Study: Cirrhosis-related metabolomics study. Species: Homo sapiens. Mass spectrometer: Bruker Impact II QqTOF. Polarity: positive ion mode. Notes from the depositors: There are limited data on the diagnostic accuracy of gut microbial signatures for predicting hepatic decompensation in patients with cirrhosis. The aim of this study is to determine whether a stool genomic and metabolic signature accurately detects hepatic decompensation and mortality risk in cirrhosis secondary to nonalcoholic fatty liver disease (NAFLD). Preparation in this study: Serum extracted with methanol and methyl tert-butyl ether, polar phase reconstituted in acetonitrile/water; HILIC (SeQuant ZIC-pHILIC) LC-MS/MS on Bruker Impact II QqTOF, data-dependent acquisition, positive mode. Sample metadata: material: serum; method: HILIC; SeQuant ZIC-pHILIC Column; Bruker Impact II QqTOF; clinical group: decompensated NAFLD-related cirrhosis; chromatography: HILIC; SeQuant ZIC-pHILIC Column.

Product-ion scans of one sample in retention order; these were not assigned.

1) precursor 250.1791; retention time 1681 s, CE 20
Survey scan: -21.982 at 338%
250.1759 100

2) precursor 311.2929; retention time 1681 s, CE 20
91.0547 100

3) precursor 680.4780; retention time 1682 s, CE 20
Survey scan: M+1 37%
664.4536 43
663.4532 100
607.3925 26

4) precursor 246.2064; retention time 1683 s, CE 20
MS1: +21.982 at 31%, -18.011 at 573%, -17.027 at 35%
246.2054 100

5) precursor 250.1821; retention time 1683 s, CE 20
250.1766 100

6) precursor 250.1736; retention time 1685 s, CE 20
250.1781 100

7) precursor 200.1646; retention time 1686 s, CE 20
95.0861 100

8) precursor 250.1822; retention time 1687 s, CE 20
223.9754 100

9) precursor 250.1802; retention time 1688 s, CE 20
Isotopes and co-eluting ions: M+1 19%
250.1746 100

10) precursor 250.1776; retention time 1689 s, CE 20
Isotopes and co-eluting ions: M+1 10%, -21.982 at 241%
250.1772 100

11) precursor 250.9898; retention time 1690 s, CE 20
149.0236 100

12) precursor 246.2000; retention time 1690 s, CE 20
246.2068 100

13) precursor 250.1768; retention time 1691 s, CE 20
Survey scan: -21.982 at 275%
250.1770 100

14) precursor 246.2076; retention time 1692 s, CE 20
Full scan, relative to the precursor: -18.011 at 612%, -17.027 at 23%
246.2049 100

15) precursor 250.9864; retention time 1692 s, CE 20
250.1762 100

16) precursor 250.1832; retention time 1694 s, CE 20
250.1785 100

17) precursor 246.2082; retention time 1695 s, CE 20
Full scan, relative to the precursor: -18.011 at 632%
246.2045 100

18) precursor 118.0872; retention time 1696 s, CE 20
118.0866 100

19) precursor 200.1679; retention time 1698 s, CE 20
95.0851 100
81.0698 85

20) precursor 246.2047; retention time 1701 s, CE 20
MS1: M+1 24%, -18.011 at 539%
246.2060 100

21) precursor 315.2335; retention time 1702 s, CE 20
315.2303 100

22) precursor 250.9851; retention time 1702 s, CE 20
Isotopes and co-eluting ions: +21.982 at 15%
250.1774 100

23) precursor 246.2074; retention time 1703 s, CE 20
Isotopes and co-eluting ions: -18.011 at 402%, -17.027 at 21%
246.2067 100
70.0644 33

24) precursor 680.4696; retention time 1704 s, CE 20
664.4643 47
663.4550 100

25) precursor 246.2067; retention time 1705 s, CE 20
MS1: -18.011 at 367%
246.2051 100

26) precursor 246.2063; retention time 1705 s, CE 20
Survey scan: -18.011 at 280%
246.2059 100
88.0757 28

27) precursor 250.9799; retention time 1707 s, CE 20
250.1772 100

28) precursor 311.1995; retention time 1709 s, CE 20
223.1122 45
91.0544 100

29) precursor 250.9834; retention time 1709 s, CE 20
250.9870 56
241.9871 69
223.9752 100

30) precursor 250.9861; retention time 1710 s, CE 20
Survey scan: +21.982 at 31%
250.9875 76
241.9880 100
223.9774 63

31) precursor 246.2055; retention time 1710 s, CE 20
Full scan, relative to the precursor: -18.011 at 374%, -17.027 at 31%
246.2061 100

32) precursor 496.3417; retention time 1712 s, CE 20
496.3376 100

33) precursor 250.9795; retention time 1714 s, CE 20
241.9868 64
223.9758 100
196.9651 69

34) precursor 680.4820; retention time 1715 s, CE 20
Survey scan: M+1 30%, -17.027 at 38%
664.4568 60
663.4521 100

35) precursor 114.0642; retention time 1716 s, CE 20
114.0651 100

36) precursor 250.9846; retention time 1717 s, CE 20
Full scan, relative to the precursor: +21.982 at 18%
250.9858 54
241.9857 100
223.9769 97
196.9666 58

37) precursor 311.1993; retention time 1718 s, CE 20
311.2016 70
91.0542 100

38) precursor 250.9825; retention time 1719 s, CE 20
241.9855 100
223.9763 80
196.9656 71

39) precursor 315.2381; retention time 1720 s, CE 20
91.0543 100

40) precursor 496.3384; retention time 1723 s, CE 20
496.3422 100

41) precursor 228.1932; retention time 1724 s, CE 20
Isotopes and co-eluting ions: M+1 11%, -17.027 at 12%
109.1022 34
95.0854 100
83.0851 47
81.0696 46
67.0541 40

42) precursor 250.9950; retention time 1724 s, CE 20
241.9866 100
223.9752 92
196.9657 55

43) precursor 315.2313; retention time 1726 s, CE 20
315.2310 100
193.1210 87
91.0541 78

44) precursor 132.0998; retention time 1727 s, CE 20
73.0650 100

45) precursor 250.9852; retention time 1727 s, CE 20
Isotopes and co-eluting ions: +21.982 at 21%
241.9871 98
223.9764 100
196.9655 89

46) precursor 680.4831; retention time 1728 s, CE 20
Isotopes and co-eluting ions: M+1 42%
665.4583 20
664.4600 55
663.4531 100
607.3965 25

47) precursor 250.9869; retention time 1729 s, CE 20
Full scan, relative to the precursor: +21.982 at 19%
241.9870 73
223.9752 100
196.9640 50

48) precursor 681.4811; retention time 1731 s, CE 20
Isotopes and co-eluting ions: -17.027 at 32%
664.4563 47
663.4548 100
607.3890 20

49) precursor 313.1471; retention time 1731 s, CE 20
91.0555 100

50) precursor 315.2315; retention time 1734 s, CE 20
315.2326 100

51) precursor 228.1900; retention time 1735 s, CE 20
175.1465 30
109.1015 82
95.0852 100
83.0849 38
81.0704 35
69.0699 31
67.0547 31

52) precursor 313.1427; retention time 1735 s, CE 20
91.0546 100

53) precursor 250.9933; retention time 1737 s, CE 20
241.9877 89
223.9755 100
196.9672 77

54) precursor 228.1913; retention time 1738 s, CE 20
193.1594 33
175.1476 37
109.1005 53
95.0857 100
81.0695 45
69.0698 31
67.0543 45

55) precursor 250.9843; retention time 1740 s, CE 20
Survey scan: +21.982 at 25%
241.9865 88
223.9754 100
196.9665 55

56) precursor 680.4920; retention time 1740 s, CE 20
664.4592 88
663.4570 100
607.3968 25

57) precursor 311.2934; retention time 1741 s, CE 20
91.0540 100

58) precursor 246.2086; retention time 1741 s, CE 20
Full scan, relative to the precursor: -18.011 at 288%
246.2051 100

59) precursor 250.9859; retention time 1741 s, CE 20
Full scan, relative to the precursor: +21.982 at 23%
250.9858 51
241.9853 98
223.9756 88
196.9651 100

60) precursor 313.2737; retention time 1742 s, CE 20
311.2007 55
91.0535 100

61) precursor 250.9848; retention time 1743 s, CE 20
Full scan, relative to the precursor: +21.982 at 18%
250.9858 50
241.9872 60
223.9761 100
196.9662 66

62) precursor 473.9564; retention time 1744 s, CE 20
473.9542 100

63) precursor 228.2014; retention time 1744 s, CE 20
109.1010 33
95.0859 100
81.0692 37
67.0547 28

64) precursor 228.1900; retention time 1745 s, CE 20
109.1010 34
95.0853 100
83.0860 31
81.0705 32
67.0548 28

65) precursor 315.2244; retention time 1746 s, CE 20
91.0543 100

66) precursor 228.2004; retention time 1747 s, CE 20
109.1016 46
95.0852 100
83.0859 40
81.0696 46
67.0544 32

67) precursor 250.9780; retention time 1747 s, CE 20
241.9850 91
223.9760 100
196.9648 75

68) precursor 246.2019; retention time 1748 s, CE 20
246.2050 100

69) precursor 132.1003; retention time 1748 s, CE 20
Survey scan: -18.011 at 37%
73.0646 100

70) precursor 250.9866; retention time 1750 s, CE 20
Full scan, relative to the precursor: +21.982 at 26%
250.9889 56
241.9871 100
223.9757 96
196.9660 71

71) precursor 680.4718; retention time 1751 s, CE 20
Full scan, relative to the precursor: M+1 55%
664.4531 50
663.4545 100
607.3923 21

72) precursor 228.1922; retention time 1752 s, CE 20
109.1011 51
95.0853 100
83.0858 36
81.0704 48
67.0543 43

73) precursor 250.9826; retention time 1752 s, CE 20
241.9886 75
223.9768 100
196.9654 45

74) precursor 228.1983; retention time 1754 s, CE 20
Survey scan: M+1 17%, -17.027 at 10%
109.1012 69
95.0857 100
83.0856 36
81.0698 58
67.0540 41
